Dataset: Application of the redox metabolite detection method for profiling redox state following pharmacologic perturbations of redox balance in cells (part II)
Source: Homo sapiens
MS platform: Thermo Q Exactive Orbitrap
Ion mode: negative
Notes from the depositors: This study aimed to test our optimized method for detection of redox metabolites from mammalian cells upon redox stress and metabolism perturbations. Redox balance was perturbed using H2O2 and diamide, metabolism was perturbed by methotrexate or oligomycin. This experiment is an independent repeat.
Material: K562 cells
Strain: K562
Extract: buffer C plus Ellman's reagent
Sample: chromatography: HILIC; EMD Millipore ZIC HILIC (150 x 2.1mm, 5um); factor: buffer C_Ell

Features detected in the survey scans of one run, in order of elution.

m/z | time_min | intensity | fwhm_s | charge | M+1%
81.046 | 0.13 | 6.9e5 | 7 | - | -
100.986 | 0.21 | 4.1e5 | 4 | - | -
115.076 | 0.31 | 3.6e5 | 6 | - | -
135.971 | 0.33 | 3.0e5 | 9 | - | -
100.986 | 0.41 | 4.1e5 | 20 | - | -
81.046 | 0.46 | 6.8e5 | 17 | - | -
96.970 | 0.46 | 1.6e5 | 72 | - | -
81.046 | 0.56 | 6.7e5 | 12 | - | -
135.971 | 0.61 | 3.0e5 | 23 | - | -
128.035 | 0.66 | 4.3e5 | 9 | - | -
115.076 | 0.68 | 3.7e5 | 14 | - | -
117.929 | 0.73 | 5.3e5 | 9 | - | -
138.911 | 0.73 | 2.4e5 | 9 | - | -
81.046 | 0.76 | 7.0e5 | 6 | - | -
350.840 | 0.76 | 6.2e4 | 15 | - | -
115.076 | 0.78 | 4.1e5 | 28 | - | -
100.986 | 0.78 | 3.8e5 | 15 | - | -
134.895 | 0.78 | 3.5e5 | 38 | - | -
146.966 | 0.78 | 3.4e5 | 30 | - | -
114.934 | 0.78 | 3.2e5 | 42 | - | -
118.927 | 0.78 | 1.9e5 | 46 | - | -
244.875 | 0.78 | 1.8e5 | 52 | - | -
201.906 | 0.78 | 1.3e5 | 6 | - | -
136.892 | 0.78 | 1.2e5 | 36 | - | -
156.921 | 0.78 | 1.2e5 | 44 | - | -
256.846 | 0.78 | 1.1e5 | 6 | - | -
86.000 | 0.78 | 1.0e5 | 24 | - | -
316.890 | 0.78 | 9.7e4 | 40 | 1 | 23
161.914 | 0.78 | 7.3e4 | 7 | - | -
272.883 | 0.78 | 6.0e4 | 16 | - | -
300.811 | 0.78 | 5.8e4 | 6 | - | -
194.906 | 0.81 | 7.0e5 | 54 | - | -
143.108 | 0.81 | 6.9e5 | 57 | - | -
178.903 | 0.81 | 2.7e5 | 51 | - | -
216.854 | 0.81 | 1.3e5 | 9 | - | -
284.868 | 0.81 | 9.9e4 | 55 | - | -
133.945 | 0.81 | 9.2e4 | 20 | - | -
99.926 | 0.81 | 6.7e4 | 56 | - | -
81.046 | 0.83 | 7.3e5 | 6 | - | -
128.035 | 0.83 | 4.8e5 | 9 | - | -
260.849 | 0.86 | 7.8e4 | 35 | - | -
81.046 | 0.93 | 7.0e5 | 5 | - | -
100.986 | 0.96 | 4.0e5 | 47 | - | -
290.945 | 0.98 | 7.9e4 | 52 | - | -
121.030 | 1.02 | 3.1e5 | 50 | - | -
195.906 | 1.02 | 1.1e5 | 56 | - | -
128.035 | 1.13 | 4.3e5 | 17 | - | -
143.108 | 1.16 | 6.8e5 | 13 | - | -
81.046 | 1.31 | 6.9e5 | 22 | - | -
883.540 | 1.60 | 7.5e5 | 9 | 1 | 52
76.970 | 1.60 | 2.0e5 | 88 | - | -
367.359 | 1.60 | 1.3e5 | 8 | - | -
463.265 | 1.60 | 1.2e5 | 5 | 2 | 51
393.769 | 1.60 | 1.1e5 | 5 | - | -
238.108 | 1.60 | 1.1e5 | 8 | - | -
426.969 | 1.60 | 9.5e4 | 8 | - | -
672.499 | 1.60 | 8.5e4 | 9 | - | -
313.165 | 1.60 | 7.9e4 | 5 | - | -
602.379 | 1.60 | 6.5e4 | 6 | - | -
240.059 | 1.60 | 6.2e4 | 3 | - | -
465.305 | 1.62 | 2.5e5 | 8 | 1 | 29
885.554 | 1.63 | 1.0e6 | 9 | 1 | 59
852.518 | 1.63 | 9.0e5 | 13 | 1 | 57
746.516 | 1.63 | 8.1e5 | 9 | - | -
742.543 | 1.63 | 8.0e5 | 34 | 1 | 48
835.534 | 1.63 | 8.0e5 | 9 | - | -
760.517 | 1.63 | 7.7e5 | 13 | 1 | 36
861.555 | 1.63 | 6.7e5 | 9 | 1 | 63
365.343 | 1.63 | 5.5e5 | 8 | 1 | 23
866.495 | 1.63 | 5.4e5 | 9 | - | -
788.549 | 1.63 | 4.8e5 | 9 | - | -
786.533 | 1.63 | 4.5e5 | 9 | - | -
280.135 | 1.63 | 4.2e5 | 4 | - | -
787.541 | 1.63 | 3.8e5 | 9 | - | -
337.206 | 1.63 | 3.4e5 | 9 | - | -
117.019 | 1.63 | 3.2e5 | 11 | - | -
826.499 | 1.63 | 3.1e5 | 9 | - | -
272.119 | 1.63 | 3.0e5 | 5 | - | -
765.530 | 1.63 | 2.8e5 | 9 | - | -
135.082 | 1.63 | 2.7e5 | 9 | - | -
266.119 | 1.63 | 2.4e5 | 6 | - | -
313.079 | 1.63 | 2.2e5 | 9 | - | -
709.433 | 1.63 | 2.0e5 | 9 | - | -
644.600 | 1.63 | 1.9e5 | 13 | - | -
738.512 | 1.63 | 1.8e5 | 9 | - | -
307.155 | 1.63 | 1.7e5 | 8 | - | -
641.410 | 1.63 | 1.7e5 | 9 | 1 | 60
645.453 | 1.63 | 1.6e5 | 22 | - | -
416.761 | 1.63 | 1.4e5 | 3 | 2 | 42
225.113 | 1.63 | 1.4e5 | 5 | - | -
698.562 | 1.63 | 1.3e5 | 10 | - | -
379.754 | 1.63 | 1.3e5 | 4 | - | -
505.355 | 1.63 | 1.2e5 | 8 | - | -
609.343 | 1.63 | 1.2e5 | 9 | - | -
522.490 | 1.63 | 1.1e5 | 4 | - | -
698.517 | 1.63 | 1.0e5 | 10 | - | -
655.424 | 1.65 | 8.4e5 | 10 | 1 | 31
673.437 | 1.65 | 6.7e5 | 9 | 1 | 54
659.455 | 1.65 | 6.7e5 | 8 | 1 | 47
534.489 | 1.65 | 5.7e5 | 10 | 1 | 30
675.452 | 1.65 | 3.8e5 | 9 | 1 | 46
633.368 | 1.65 | 2.2e5 | 10 | - | -
635.418 | 1.65 | 1.6e5 | 8 | - | -
685.436 | 1.65 | 1.5e5 | 8 | - | -
533.348 | 1.65 | 1.3e5 | 6 | - | -
531.369 | 1.65 | 6.0e4 | 9 | - | -
89.280 | 1.67 | 1.0e6 | 11 | - | -
87.837 | 1.67 | 9.9e5 | 9 | - | -
89.279 | 1.67 | 8.3e5 | 9 | - | -
759.511 | 1.67 | 8.3e5 | 9 | - | -
848.606 | 1.67 | 8.2e5 | 56 | - | -
179.108 | 1.67 | 8.0e5 | 11 | - | -
195.103 | 1.67 | 7.9e5 | 9 | - | -
787.505 | 1.67 | 7.6e5 | 9 | - | -
844.577 | 1.67 | 7.6e5 | 15 | - | -
722.517 | 1.67 | 7.6e5 | 11 | 1 | 57
536.505 | 1.67 | 7.5e5 | 11 | 1 | 35
167.072 | 1.67 | 7.3e5 | 9 | - | -
868.576 | 1.67 | 6.0e5 | 17 | - | -
842.563 | 1.67 | 5.6e5 | 9 | 1 | 46
817.515 | 1.67 | 5.4e5 | 11 | - | -
89.392 | 1.67 | 5.3e5 | 9 | - | -
274.125 | 1.67 | 5.1e5 | 5 | - | -
716.528 | 1.67 | 4.8e5 | 41 | 1 | 62
603.355 | 1.67 | 4.6e5 | 8 | 1 | 25
785.489 | 1.67 | 4.6e5 | 6 | - | -
866.561 | 1.67 | 3.8e5 | 11 | - | -
185.082 | 1.67 | 3.7e5 | 11 | - | -
141.056 | 1.67 | 3.4e5 | 9 | - | -
689.430 | 1.67 | 3.4e5 | 9 | 1 | 64
688.420 | 1.67 | 3.3e5 | 6 | - | -
806.558 | 1.67 | 3.1e5 | 11 | - | -
717.425 | 1.67 | 3.1e5 | 9 | - | -
508.474 | 1.67 | 3.0e5 | 5 | - | -
151.113 | 1.67 | 3.0e5 | 9 | - | -
87.948 | 1.67 | 2.9e5 | 9 | - | -
825.497 | 1.67 | 2.8e5 | 11 | - | -
127.040 | 1.67 | 2.8e5 | 11 | - | -
870.590 | 1.67 | 2.7e5 | 11 | - | -
817.551 | 1.67 | 2.3e5 | 9 | - | -
595.363 | 1.67 | 2.3e5 | 9 | - | -
601.376 | 1.67 | 2.3e5 | 6 | - | -
397.227 | 1.67 | 2.2e5 | 8 | - | -
85.950 | 1.67 | 2.2e5 | 9 | - | -
107.050 | 1.67 | 2.1e5 | 6 | - | -
85.948 | 1.67 | 1.9e5 | 6 | - | -
425.258 | 1.67 | 1.9e5 | 4 | - | -
281.124 | 1.67 | 1.9e5 | 6 | - | -
381.232 | 1.67 | 1.8e5 | 8 | - | -
441.253 | 1.67 | 1.8e5 | 11 | - | -
223.028 | 1.67 | 1.8e5 | 12 | - | -
339.328 | 1.67 | 1.7e5 | 8 | - | -
699.566 | 1.67 | 1.7e5 | 6 | - | -
677.460 | 1.67 | 1.6e5 | 6 | - | -
309.280 | 1.67 | 1.6e5 | 8 | - | -
688.491 | 1.67 | 1.6e5 | 6 | - | -
485.279 | 1.67 | 1.5e5 | 6 | - | -
683.420 | 1.67 | 1.5e5 | 4 | - | -
645.605 | 1.67 | 1.4e5 | 6 | - | -
223.098 | 1.67 | 1.4e5 | 4 | - | -
321.211 | 1.67 | 1.2e5 | 8 | - | -
429.375 | 1.67 | 1.1e5 | 6 | - | -
94.067 | 1.67 | 1.1e5 | 9 | - | -
337.311 | 1.67 | 1.0e5 | 6 | - | -
287.143 | 1.69 | 2.6e5 | 11 | - | -
259.111 | 1.69 | 2.4e5 | 13 | 2 | 39
559.329 | 1.69 | 1.4e5 | 6 | - | -
585.418 | 1.69 | 7.3e4 | 9 | - | -
627.428 | 1.69 | 6.3e4 | 6 | - | -
465.290 | 1.69 | 5.8e4 | 9 | - | -
672.471 | 1.69 | 5.8e4 | 9 | - | -
309.174 | 1.71 | 7.7e5 | 11 | - | -
817.478 | 1.71 | 4.7e5 | 9 | - | -
282.252 | 1.71 | 4.7e5 | 18 | - | -
353.201 | 1.71 | 4.5e5 | 9 | - | -
88.062 | 1.71 | 1.7e5 | 11 | - | -
267.233 | 1.71 | 1.7e5 | 4 | - | -
307.265 | 1.71 | 1.6e5 | 6 | - | -
407.365 | 1.71 | 1.5e5 | 6 | - | -
663.487 | 1.71 | 1.0e5 | 4 | - | -
697.485 | 1.71 | 9.7e4 | 6 | - | -
804.581 | 1.74 | 4.2e5 | 21 | - | -
673.485 | 1.74 | 3.8e5 | 18 | - | -
297.244 | 1.74 | 3.3e5 | 12 | - | -
269.249 | 1.74 | 3.0e5 | 14 | - | -
509.288 | 1.74 | 2.9e5 | 8 | - | -
271.228 | 1.74 | 2.8e5 | 13 | - | -
671.467 | 1.74 | 2.4e5 | 18 | - | -
336.327 | 1.74 | 2.3e5 | 15 | - | -
289.024 | 1.76 | 8.7e4 | 8 | - | -
260.992 | 1.78 | 1.1e6 | 8 | - | -
241.217 | 1.78 | 9.0e5 | 10 | - | -
180.013 | 1.78 | 8.7e5 | 11 | - | -
128.035 | 1.78 | 6.1e5 | 101 | - | -
253.217 | 1.78 | 6.0e5 | 13 | - | -
764.522 | 1.78 | 5.5e5 | 8 | - | -
778.565 | 1.78 | 4.7e5 | 17 | - | -
276.988 | 1.78 | 4.5e5 | 8 | - | -
305.019 | 1.78 | 4.3e5 | 9 | - | -
297.153 | 1.78 | 4.3e5 | 12 | - | -
